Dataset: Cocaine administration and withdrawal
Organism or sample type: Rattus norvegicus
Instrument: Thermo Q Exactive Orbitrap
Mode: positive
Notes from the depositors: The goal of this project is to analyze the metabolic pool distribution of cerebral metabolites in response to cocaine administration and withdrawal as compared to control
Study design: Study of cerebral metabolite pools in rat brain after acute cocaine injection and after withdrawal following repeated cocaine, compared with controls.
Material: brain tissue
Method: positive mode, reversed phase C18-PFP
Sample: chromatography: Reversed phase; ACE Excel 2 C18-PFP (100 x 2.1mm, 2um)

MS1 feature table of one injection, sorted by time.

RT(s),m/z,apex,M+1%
233,602.1,2.4e5,-
233,324.3,1.4e5,-
233,625.0,1.3e5,-
233,626.0,1.2e5,65
234,300.4,1.7e5,-
234,196.0,3.3e5,-
235,511.6,1.7e5,-
235,511.3,2.6e5,-
235,502.9,1.2e5,25
236,147.1,1.3e5,-
237,212.0,2.8e5,-
238,306.2,1.9e5,19
238,533.2,2.4e5,-
239,220.0,1.6e5,21
240,96.8,2.2e6,3
241,366.3,6.0e5,22
241,555.5,3.1e5,46
242,577.5,3.3e5,-
244,96.0,3.7e5,-
244,599.5,2.4e5,16
246,420.4,1.4e5,-
247,621.4,1.8e5,54
247,139.2,3.7e5,12
248,212.0,7.6e5,-
248,195.2,2.8e5,-
248,213.0,2.1e5,17
248,211.3,1.6e5,-
248,435.1,1.5e5,12
250,96.1,4.3e5,-
250,449.8,1.9e5,-
250,426.3,1.4e5,28
252,464.5,1.9e5,-
253,96.0,3.4e5,-
253,479.2,2.4e5,-
255,495.5,1.1e5,-
255,204.8,1.2e5,-
256,508.6,2.4e5,-
257,523.2,2.5e5,-
259,198.1,2.0e5,-
259,537.9,2.3e5,-
